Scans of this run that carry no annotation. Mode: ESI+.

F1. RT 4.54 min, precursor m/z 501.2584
230.1123   100 | 183.1481   64 | 215.1382   58 | 226.1172   47 | 340.1602   43 | 173.1268   43 | 233.1279   38 | 213.0851   37 | 136.0741   36 | 155.0803   35 | 337.2232   35 | 120.0794   33 | 217.1316   32 | 245.1292   28 | 116.0680   25 | 453.2465   20 | 229.1503   20 | 261.1233   19 | 231.1147   18 | 252.1348   16 | 365.2184   14 | 211.1404   14

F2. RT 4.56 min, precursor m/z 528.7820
229.1543   100 | 284.1241   81 | 155.0799   62 | 186.1232   50 | 127.0842   37 | 397.2090   30 | 369.2138   19 | 219.1335   16 | 132.1001   15 | 141.1003   13 | 285.1296   11 | 256.1289   11 | 496.2769   9 | 169.0951   9 | 173.1259   8 | 156.0827   8 | 183.1494   8 | 230.1568   7 | 214.1184   7 | 201.1219   6 | 217.1310   6 | 300.1562   6

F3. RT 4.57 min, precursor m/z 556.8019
360.1910   100 | 263.1368   84 | 229.1519   62 | 455.2654   59 | 342.1792   49 | 332.1428   47 | 199.1070   46 | 183.1482   46 | 171.1479   46 | 195.1109   40 | 245.1229   39 | 227.1012   38 | 427.2679   36 | 215.1369   36 | 217.1340   33 | 120.0784   32 | 227.1737   32 | 199.1800   32 | 244.1295   27 | 230.1125   25 | 472.2944   23 | 226.1199   21

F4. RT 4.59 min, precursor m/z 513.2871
245.1134   100 | 455.2650   37 | 342.1810   36 | 217.1327   24 | 171.1481   22 | 472.2915   18 | 427.2710   17 | 120.0790   14 | 246.1166   12 | 195.1116   12 | 358.2123   11 | 456.2689   10 | 486.2706   7 | 343.1825   7 | 199.1430   7 | 227.1014   7 | 209.0909   6 | 167.1163   6 | 126.0534   5 | 428.2758   5 | 473.2968   5 | 355.1620   5

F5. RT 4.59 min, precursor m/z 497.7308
116.0682   100 | 136.0742   65 | 233.1270   59 | 359.1220   47 | 248.0870   44 | 120.0807   37 | 229.1536   33 | 226.1181   28 | 244.0938   27 | 230.0763   27 | 261.1206   26 | 185.0532   23 | 173.1299   23 | 243.1052   20 | 328.1248   19 | 443.1558   19 | 279.1338   19 | 231.0607   18 | 245.1253   18 | 183.1454   18 | 358.1344   17 | 276.1331   17

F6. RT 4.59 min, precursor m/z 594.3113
337.2234   100 | 481.2422   98 | 317.1440   93 | 365.2177   80 | 183.1487   69 | 217.1324   65 | 235.1430   62 | 136.0731   55 | 212.1012   54 | 155.0802   49 | 300.1180   48 | 245.1306   36 | 318.1352   35 | 220.0911   35 | 399.2022   33 | 252.1315   25 | 203.0658   23 | 263.1404   22 | 244.1265   22 | 211.1428   22 | 482.2436   21 | 116.0676   19

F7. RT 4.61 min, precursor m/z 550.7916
230.1127   100 | 337.2232   44 | 136.0743   27 | 155.0809   26 | 183.1482   25 | 365.2179   22 | 217.1331   21 | 235.1445   20 | 213.0865   19 | 252.1338   18 | 245.1273   16 | 263.1384   11 | 399.2041   11 | 231.1156   10 | 338.2276   9 | 240.1698   6 | 133.0594   6 | 366.2203   5 | 484.2928   4 | 360.1912   4 | 236.1470   3 | 218.1360   3

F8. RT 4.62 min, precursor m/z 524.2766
245.1139   100 | 171.1484   51 | 425.2119   37 | 342.1798   35 | 455.2656   34 | 120.0792   22 | 217.1325   22 | 376.6843   21 | 427.2710   16 | 472.2895   15 | 199.1434   14 | 195.1107   14 | 425.7112   13 | 358.2130   13 | 246.1166   12 | 456.2686   11 | 343.1848   8 | 486.2733   8 | 508.2406   8 | 126.0536   7 | 209.0915   7 | 377.1867   7

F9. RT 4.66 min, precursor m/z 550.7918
230.1119   100 | 337.2220   41 | 136.0734   31 | 155.0798   30 | 183.1476   28 | 217.1322   26 | 365.2165   22 | 213.0858   21 | 235.1424   21 | 252.1330   19 | 245.1269   16 | 231.1152   12 | 263.1373   10 | 240.1688   9 | 399.2016   9 | 338.2249   9 | 133.0584   7 | 366.2191   5 | 184.1503   4 | 360.1908   3 | 218.1347   3 | 484.2907   3

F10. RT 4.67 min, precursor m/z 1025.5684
827.4288   100 | 1025.5671   69 | 828.4318   43 | 781.4597   42 | 583.3231   31 | 782.4639   18 | 829.4348   11 | 584.3250   10 | 455.2636   10 | 653.4019   8 | 342.1791   8 | 245.1124   6 | 373.1697   5 | 783.4658   4 | 682.3916   4 | 355.1601   4 | 654.4038   4 | 486.2669   3 | 555.3264   3 | 472.2933   3 | 456.2676   3 | 810.4045   2

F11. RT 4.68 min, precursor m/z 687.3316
229.1528   100 | 217.0803   25 | 212.1008   20 | 534.2175   20 | 440.2483   15 | 230.1559   13 | 167.0792   9 | 288.1167   8 | 309.1431   7 | 189.0848   7 | 647.3025   6 | 185.0907   6 | 535.2202   5 | 184.1064   5 | 516.2089   5 | 183.1477   5 | 314.1456   4 | 343.1953   4 | 419.1897   4 | 195.0751   4 | 332.1597   4 | 441.2505   4

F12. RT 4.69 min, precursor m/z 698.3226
229.1522   100 | 217.0797   29 | 212.1004   15 | 534.2167   15 | 230.1554   14 | 440.2487   13 | 189.0838   10 | 288.1152   8 | 167.0800   7 | 185.0897   7 | 183.1465   6 | 309.1398   5 | 462.2285   5 | 314.1477   5 | 184.1050   5 | 535.2150   5 | 516.2065   4 | 171.0744   4 | 647.2979   4 | 554.7656   4 | 218.0829   4 | 441.2457   4

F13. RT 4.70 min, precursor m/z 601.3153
337.2232   100 | 136.0744   90 | 183.1483   82 | 217.1328   82 | 331.1605   77 | 155.0790   76 | 212.1012   58 | 365.2194   58 | 235.1442   56 | 332.1470   55 | 245.1291   50 | 252.1302   49 | 217.0804   36 | 230.1106   36 | 213.0868   34 | 234.1098   33 | 216.0958   31 | 338.2354   31 | 313.1494   31 | 314.1387   31 | 229.1518   27 | 366.2167   24

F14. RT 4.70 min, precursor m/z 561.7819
230.1130   100 | 136.0741   55 | 337.2245   38 | 217.1336   35 | 235.1441   27 | 365.2175   25 | 155.0804   23 | 183.1483   22 | 213.0875   19 | 263.1398   17 | 245.1278   17 | 252.1354   13 | 231.1153   12 | 399.2103   9 | 366.2217   7 | 338.2225   7 | 120.0776   7 | 240.1729   5 | 133.0606   5 | 218.1384   5 | 360.1980   4 | 527.2947   4

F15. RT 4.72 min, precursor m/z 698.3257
229.1536   100 | 217.0806   37 | 212.1008   15 | 534.2234   12 | 288.1185   12 | 230.1574   11 | 440.2533   10 | 189.0873   9 | 171.0737   7 | 535.2241   7 | 185.0903   7 | 183.1512   6 | 309.1454   6 | 462.2318   6 | 167.0784   6 | 120.0775   6 | 211.1450   5 | 230.1115   5 | 554.7680   5 | 441.2505   4 | 217.1306   4 | 619.2830   4

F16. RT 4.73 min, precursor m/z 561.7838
230.1117   100 | 136.0736   42 | 235.1420   35 | 217.1332   34 | 337.2225   32 | 155.0801   21 | 245.1274   20 | 365.2147   19 | 183.1481   18 | 213.0856   16 | 263.1371   15 | 231.1157   14 | 252.1334   14 | 399.1992   10 | 240.1700   8 | 338.2253   8 | 133.0587   7 | 184.1522   6 | 120.0796   6 | 366.2217   5 | 218.1375   5 | 360.1871   5

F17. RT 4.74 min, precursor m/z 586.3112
337.2230   100 | 301.1495   84 | 183.1472   63 | 136.0723   55 | 365.2166   55 | 217.1327   54 | 284.1221   50 | 155.0785   49 | 197.1276   47 | 245.1255   46 | 212.1008   40 | 235.1445   38 | 252.1332   37 | 204.0953   36 | 354.1617   27 | 229.1538   24 | 230.1118   23 | 263.1403   23 | 102.0526   23 | 215.1348   22 | 338.2222   20 | 240.1681   20

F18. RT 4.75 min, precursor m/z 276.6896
183.1482   100 | 211.1421   63 | 165.1368   34 | 98.0576   21 | 86.0943   19 | 137.0695   18 | 193.1314   13 | 229.1578   13 | 115.0844   11 | 167.1567   9 | 153.1338   8 | 194.1380   8 | 181.1303   8 | 184.1397   8 | 212.1559   7 | 209.1427   7 | 210.1659   5 | 122.0809   5 | 165.1811   4 | 195.1204   4 | 254.1803   4 | 167.1825   4

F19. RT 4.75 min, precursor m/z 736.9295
213.1219   100 | 410.2072   24 | 217.1331   24 | 245.1257   22 | 735.3745   14 | 197.1268   13 | 214.1244   13 | 169.1331   13 | 313.1549   11 | 326.1709   9 | 229.1539   9 | 116.0679   8 | 360.1879   8 | 411.2073   8 | 200.1365   6 | 638.3522   6 | 120.0794   6 | 230.1103   6 | 212.1027   6 | 213.1596   5 | 308.1959   5 | 409.2434   5

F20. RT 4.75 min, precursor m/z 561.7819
230.1120   100 | 136.0731   63 | 337.2207   43 | 217.1326   40 | 235.1420   35 | 183.1477   31 | 155.0805   29 | 365.2195   27 | 245.1285   19 | 263.1392   19 | 213.0851   17 | 252.1319   16 | 231.0992   15 | 229.1538   14 | 399.2031   10 | 211.1412   10 | 338.2267   10 | 366.2194   9 | 120.0792   9 | 133.0578   9 | 184.1538   8 | 284.1245   7

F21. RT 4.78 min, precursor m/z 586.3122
301.1479   100 | 337.2221   87 | 183.1471   74 | 473.2747   60 | 284.1219   56 | 235.1419   52 | 136.0743   52 | 212.1014   51 | 155.0788   51 | 217.1321   45 | 365.2162   45 | 245.1264   43 | 211.1435   41 | 229.1512   37 | 252.1326   31 | 204.0975   31 | 263.1399   30 | 213.0852   30 | 197.1269   27 | 302.1406   24 | 230.1121   22 | 187.0696   22

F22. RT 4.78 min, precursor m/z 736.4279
213.1219   100 | 245.1276   51 | 217.1313   39 | 360.1896   34 | 214.1250   15 | 410.2053   14 | 523.2521   13 | 213.1588   11 | 197.1262   10 | 116.0693   10 | 263.1385   10 | 169.1313   10 | 361.1938   10 | 136.0738   10 | 326.1690   9 | 229.1522   9 | 185.1641   9 | 246.1293   9 | 261.1201   9 | 120.0788   8 | 200.1379   8 | 638.3494   8

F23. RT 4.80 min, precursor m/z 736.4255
213.1222   100 | 245.1281   84 | 360.1906   75 | 217.1323   62 | 213.1579   31 | 523.2579   22 | 261.1215   20 | 263.1388   19 | 136.0742   17 | 361.1945   17 | 246.1313   14 | 185.1636   14 | 408.1911   14 | 116.0687   14 | 214.1243   11 | 218.1343   11 | 376.2220   11 | 524.2589   10 | 120.0786   9 | 233.1270   9 | 200.1382   8 | 620.3423   8

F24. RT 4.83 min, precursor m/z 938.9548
186.1232   100 | 229.1527   52 | 214.1182   51 | 397.2082   50 | 284.1250   45 | 496.2798   38 | 173.1272   32 | 244.1286   31 | 233.1496   30 | 201.1247   28 | 610.3225   25 | 625.3218   22 | 230.1128   21 | 473.2805   21 | 527.2810   20 | 245.1298   20 | 702.2998   18 | 497.2259   17 | 344.1812   17 | 552.3753   17 | 838.4350   16 | 320.1795   14

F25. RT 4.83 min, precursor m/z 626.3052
623.0328   100 | 624.2487   70 | 624.0356   35 | 527.1935   19 | 284.1226   18 | 468.2413   16 | 213.0864   14 | 186.1231   14 | 541.0109   12 | 229.1544   10 | 244.1265   10 | 380.1196   9 | 245.1243   9 | 339.2016   8 | 215.1391   8 | 226.1218   8 | 230.1120   8 | 155.0808   8 | 344.1827   7 | 183.1493   7 | 622.0145   7 | 217.1365   7

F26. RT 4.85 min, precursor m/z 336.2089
120.0787   100 | 171.1478   58 | 217.1322   34 | 195.1111   31 | 199.1421   28 | 126.0532   22 | 167.1170   17 | 98.0579   15 | 103.0524   11 | 197.1266   10 | 121.0821   10 | 245.1270   9 | 279.1681   9 | 182.1162   9 | 294.1799   9 | 169.1322   9 | 132.0998   8 | 172.1505   7 | 86.0951   5 | 218.1348   5 | 296.1944   5 | 314.1856   4

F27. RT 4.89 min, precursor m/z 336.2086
120.0789   100 | 171.1480   41 | 217.1323   28 | 199.1437   24 | 195.1114   24 | 126.0529   18 | 167.1154   16 | 98.0589   14 | 182.1165   12 | 103.0523   10 | 169.1328   9 | 121.0812   9 | 245.1274   9 | 294.1807   7 | 279.1676   7 | 132.0997   7 | 86.0943   6 | 197.1264   5 | 172.1508   4 | 200.1461   4 | 296.1970   3 | 314.1857   3

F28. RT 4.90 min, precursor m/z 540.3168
284.1211   100 | 120.0775   57 | 397.2114   53 | 187.1076   50 | 342.1806   36 | 211.1438   33 | 155.0787   31 | 226.1208   26 | 229.1519   26 | 215.1372   25 | 197.1287   24 | 195.1112   23 | 369.2154   18 | 213.1250   17 | 116.0675   17 | 126.0519   16 | 141.1009   16 | 245.1273   16 | 257.1303   14 | 102.0542   14 | 468.2737   14 | 212.0995   14

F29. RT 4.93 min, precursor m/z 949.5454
213.1221   100 | 653.3608   13 | 214.1242   12 | 453.2431   8 | 654.3645   6 | 340.1569   5 | 312.1900   5 | 638.3516   5 | 116.0677   4 | 635.3519   4 | 933.5436   4 | 230.1122   4 | 609.3416   3 | 707.4088   3 | 226.1200   3 | 527.2802   3 | 244.1267   3 | 296.1920   3 | 245.1238   3 | 636.3395   3 | 169.1315   3 | 834.4678   3

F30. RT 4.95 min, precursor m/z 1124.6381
1124.6370   100 | 926.4996   89 | 781.4606   49 | 927.5024   46 | 583.3240   30 | 782.4633   21 | 928.5052   13 | 584.3265   10 | 472.2395   9 | 344.1808   8 | 455.2637   8 | 653.4020   7 | 342.1805   6 | 783.4671   5 | 682.3931   4 | 454.2290   3 | 585.3268   3 | 654.4037   3 | 472.2901   3 | 555.3316   2 | 473.2424   2 | 456.2680   2

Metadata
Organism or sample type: Staphylococcus aureus
Instrument: impact
Time: 3.5 h
Strain: LAC
Medium: CA-MHB
Method: positive polarity, MS2
Title: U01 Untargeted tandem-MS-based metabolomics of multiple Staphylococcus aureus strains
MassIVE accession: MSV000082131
